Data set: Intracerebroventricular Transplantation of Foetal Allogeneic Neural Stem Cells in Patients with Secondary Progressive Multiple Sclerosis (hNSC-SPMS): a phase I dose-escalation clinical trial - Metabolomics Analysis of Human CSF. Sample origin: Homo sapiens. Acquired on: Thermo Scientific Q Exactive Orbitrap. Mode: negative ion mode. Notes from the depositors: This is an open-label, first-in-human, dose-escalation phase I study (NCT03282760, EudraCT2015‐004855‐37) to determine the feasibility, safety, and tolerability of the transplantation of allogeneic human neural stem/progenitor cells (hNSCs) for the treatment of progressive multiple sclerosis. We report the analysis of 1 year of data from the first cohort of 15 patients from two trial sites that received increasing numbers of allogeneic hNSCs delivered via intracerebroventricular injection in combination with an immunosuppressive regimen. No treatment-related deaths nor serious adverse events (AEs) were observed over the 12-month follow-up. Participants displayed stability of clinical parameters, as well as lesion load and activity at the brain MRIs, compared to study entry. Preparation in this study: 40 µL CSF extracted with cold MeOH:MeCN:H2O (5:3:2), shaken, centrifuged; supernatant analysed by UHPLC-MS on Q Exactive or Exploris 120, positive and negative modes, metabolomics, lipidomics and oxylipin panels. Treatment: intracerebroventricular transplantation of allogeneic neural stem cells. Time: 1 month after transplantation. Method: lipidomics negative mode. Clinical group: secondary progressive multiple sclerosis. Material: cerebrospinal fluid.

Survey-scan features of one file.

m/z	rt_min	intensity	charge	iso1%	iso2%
279.1717	0.48	1.5e4	-	-	-
161.0823	0.48	1.3e4	-	-	-
595.1216	0.48	1.1e4	-	-	-
289.1673	0.48	2.2e4	-	-	-
147.0667	0.48	1.4e4	-	-	-
176.9801	0.49	3.7e4	-	-	-
284.0303	0.49	3.6e4	-	-	-
240.1354	0.49	1.5e4	-	-	-
203.9469	0.49	1.3e4	-	-	-
246.9394	0.50	1.0e4	-	-	-
227.0937	0.51	1.3e4	-	-	-
262.1201	0.51	1.1e4	-	-	-
150.9878	0.51	5.7e4	-	-	-
247.1201	0.51	2.3e4	-	-	-
183.9913	0.52	2.3e4	-	-	-
141.1904	0.52	1.7e4	-	-	-
243.1350	0.52	1.1e4	-	-	-
167.0897	0.52	1.0e4	-	-	-
194.1180	0.52	9.1e3	-	-	-
264.9919	0.53	5.6e4	-	-	-
165.2610	0.53	2.2e4	-	-	-
223.3753	0.53	2.0e4	-	-	-
326.9263	0.53	1.4e4	-	-	-
152.9671	0.53	2.0e4	-	-	-
310.9314	0.53	1.6e4	-	-	-
194.9880	0.53	1.2e4	-	-	-
170.0716	0.53	9.8e3	-	-	-
187.0618	0.53	9.1e3	-	-	-
225.0617	0.54	7.5e4	-	-	-
305.0314	0.54	5.1e4	-	-	-
209.0667	0.54	3.4e4	-	-	-
242.0378	0.54	3.3e4	-	-	-
247.0313	0.54	2.3e4	-	-	-
243.0357	0.54	2.3e4	-	-	-
242.2207	0.54	1.6e4	-	-	-
230.1044	0.54	1.3e4	-	-	-
227.0219	0.54	1.3e4	-	-	-
232.1202	0.54	1.2e4	-	-	-
139.0502	0.55	1.6e4	-	-	-
132.9907	0.55	1.4e4	-	-	-
433.0193	0.55	1.3e4	-	-	-
221.0929	0.55	1.2e4	-	-	-
226.0287	0.55	1.0e4	-	-	-
294.1464	0.55	9.9e3	-	-	-
185.0825	0.56	1.5e4	-	-	-
268.1669	0.56	1.5e4	-	-	-
351.0163	0.56	1.2e4	-	-	-
192.1024	0.56	1.1e4	-	-	-
324.1932	0.56	1.0e4	-	-	-
169.0610	0.57	1.4e4	-	-	-
191.1184	0.57	1.2e4	-	-	-
302.1624	0.57	1.1e4	-	-	-
270.1360	0.57	1.1e4	-	-	-
400.9987	0.57	1.0e4	-	-	-
142.0499	0.57	1.0e4	-	-	-
299.1514	0.57	9.4e3	-	-	-
137.0346	0.57	9.4e3	-	-	-
560.9781	0.57	8.3e3	-	-	-
160.0970	0.57	1.0e4	-	-	-
143.9904	0.58	1.6e4	-	-	-
317.0372	0.58	1.2e4	-	-	-
282.9952	0.58	1.1e4	-	-	-
552.9990	0.58	1.1e4	-	-	-
229.1191	0.58	9.0e3	-	-	-
183.1020	0.58	9.0e3	-	-	-
224.0320	0.59	6.3e4	-	-	-
148.0506	0.59	3.3e4	-	-	-
293.1623	0.59	1.0e4	-	-	-
173.1175	0.59	9.7e3	-	-	-
142.0400	0.59	9.3e3	-	-	-
150.0010	0.60	1.0e5	-	-	-
125.0708	0.60	3.1e4	-	-	-
256.1203	0.60	1.2e4	-	-	-
288.1468	0.60	1.1e4	-	-	-
257.2397	0.60	1.1e4	-	-	-
189.1239	0.60	8.8e3	-	-	-
135.0440	0.61	1.0e4	-	-	-
151.0696	0.61	9.6e3	-	-	-
227.0410	0.61	9.4e3	-	-	-
191.1283	0.62	1.1e4	-	-	-
201.1240	0.62	9.1e3	-	-	-
187.1081	0.62	8.5e3	-	-	-
221.0667	0.62	7.9e3	-	-	-
209.1041	0.63	1.1e4	-	-	-
244.1554	0.63	8.3e3	-	-	-
237.1438	0.63	8.1e3	-	-	-
182.1179	0.64	1.0e4	-	-	-
508.1218	0.64	8.3e3	-	-	-
303.1830	0.64	7.9e3	-	-	-
374.0458	0.66	8.0e3	-	-	-
274.1565	0.67	1.7e4	-	-	-
279.1465	0.67	1.2e4	-	-	-
187.0976	0.67	1.1e4	-	-	-
186.0666	0.67	9.2e3	-	-	-
230.1300	0.67	9.0e3	-	-	-
255.1252	0.67	8.4e3	-	-	-
524.1355	0.67	8.2e3	-	-	-
190.0979	0.68	8.1e4	-	-	-
145.0510	0.68	1.9e4	-	-	-
171.0768	0.68	1.4e4	-	-	-
